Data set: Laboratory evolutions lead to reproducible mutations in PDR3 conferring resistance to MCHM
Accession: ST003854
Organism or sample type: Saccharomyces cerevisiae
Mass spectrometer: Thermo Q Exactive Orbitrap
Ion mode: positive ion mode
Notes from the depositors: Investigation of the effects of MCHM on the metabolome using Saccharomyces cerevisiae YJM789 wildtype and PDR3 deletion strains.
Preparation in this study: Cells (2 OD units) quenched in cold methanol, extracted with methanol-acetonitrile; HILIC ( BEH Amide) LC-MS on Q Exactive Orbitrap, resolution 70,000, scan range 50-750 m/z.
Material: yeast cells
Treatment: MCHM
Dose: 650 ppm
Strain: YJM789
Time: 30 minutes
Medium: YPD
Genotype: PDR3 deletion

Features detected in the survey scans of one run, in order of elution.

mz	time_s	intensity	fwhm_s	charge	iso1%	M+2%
163.595	148	2.4e6	3	-	-	-
207.640	148	1.7e6	3	-	-	-
82.053	148	1.7e6	5	-	-	-
263.174	148	1.6e6	3	-	-	-
107.600	148	1.2e6	3	-	-	-
172.121	148	1.2e6	3	-	-	-
301.669	148	1.1e6	3	2	52	-
163.098	148	7.8e5	6	-	-	-
145.577	148	7.8e5	4	-	-	-
140.082	148	6.1e5	3	-	-	-
185.608	148	5.7e5	7	-	-	-
326.183	148	4.6e5	5	-	-	-
54.035	148	4.5e5	7	-	-	-
229.653	148	4.5e5	5	-	-	-
243.650	148	3.5e5	6	-	-	-
345.225	149	2.1e6	3	-	-	-
168.077	149	1.5e6	8	-	-	-
106.087	149	1.4e6	5	-	-	-
59.049	149	1.2e6	4	-	-	-
166.121	149	9.8e5	5	-	-	-
178.059	149	9.0e5	7	-	-	-
97.069	149	6.7e5	5	-	-	-
95.061	149	6.0e5	6	-	-	-
256.002	149	5.1e5	4	-	-	-
697.454	149	4.8e5	3	-	-	-
129.592	149	3.8e5	3	-	-	-
74.066	149	2.8e5	6	-	-	-
126.055	149	2.0e5	36	-	-	-
129.114	150	2.3e6	5	-	-	-
131.104	150	2.2e6	3	-	-	-
197.101	150	2.1e6	6	-	-	-
523.343	150	2.0e6	3	1	30	-
86.076	150	2.0e6	5	-	-	-
131.090	150	1.6e6	3	-	-	-
230.621	150	1.6e6	5	-	-	-
60.056	150	1.3e6	4	-	-	-
88.562	150	1.2e6	5	-	-	-
51.058	150	1.1e6	3	-	-	-
109.076	150	9.7e5	5	-	-	-
447.198	150	9.2e5	5	-	-	-
87.080	150	8.3e5	5	-	-	-
65.560	150	7.8e5	6	-	-	-
157.108	150	7.3e5	5	-	-	-
209.127	150	6.6e5	8	-	-	-
291.130	150	5.2e5	5	-	-	-
86.073	150	4.5e5	5	-	-	-
85.077	150	4.0e5	4	-	-	-
176.563	150	3.7e5	6	-	-	-
222.614	151	2.4e6	4	-	-	-
214.051	151	1.4e6	4	-	-	-
74.024	151	9.5e5	9	-	-	-
88.061	151	6.6e5	3	-	-	-
292.198	151	3.7e5	5	-	-	-
235.170	151	3.6e5	144	-	-	-
114.103	151	2.8e5	3	-	-	-
380.337	151	2.1e5	14	-	-	-
83.072	151	1.9e5	18	-	-	-
128.077	151	1.9e6	4	-	-	-
257.161	151	1.6e6	6	2	35	-
205.073	151	1.5e6	4	-	-	-
327.190	151	1.3e6	5	-	-	-
127.069	151	1.1e6	6	-	-	-
175.152	151	1.1e6	6	-	-	-
147.105	151	9.8e5	6	-	-	-
114.595	151	9.5e5	4	-	-	-
195.129	151	6.2e5	5	-	-	-
192.106	151	6.0e5	9	-	-	-
175.053	151	5.5e5	6	-	-	-
263.635	151	5.1e5	8	-	-	-
179.626	151	4.9e5	4	-	-	-
613.159	151	4.1e5	5	-	-	-
54.035	151	3.3e5	20	-	-	-
237.637	151	2.5e5	14	-	-	-
115.589	152	2.2e6	2	-	-	-
450.251	152	1.6e6	5	2	34	-
317.219	152	8.7e5	5	-	-	-
137.091	152	5.2e5	3	-	-	-
419.192	152	5.0e5	4	-	-	-
111.056	152	4.9e5	25	-	-	-
230.630	152	3.4e5	12	-	-	-
198.066	152	3.1e5	5	-	-	-
407.142	152	2.9e5	4	-	-	-
124.040	152	2.6e5	10	-	-	-
72.073	153	1.8e6	6	-	-	-
101.108	153	1.6e6	6	-	-	-
181.126	153	1.3e6	10	2	27	-
81.521	153	1.1e6	4	-	-	-
223.625	153	1.0e6	4	-	-	-
408.198	153	9.0e5	5	2	49	-
100.592	153	8.0e5	4	-	-	-
51.560	153	7.9e5	6	-	-	-
195.625	153	5.3e5	7	-	-	-
83.066	153	5.1e5	4	-	-	-
82.066	153	5.0e5	5	-	-	-
236.642	153	4.9e5	10	-	-	-
389.240	153	4.9e5	8	-	-	-
170.093	153	4.8e5	5	-	-	-
74.559	153	4.5e5	4	-	-	-
249.619	153	4.3e5	8	-	-	-
361.245	153	3.8e5	8	-	-	-
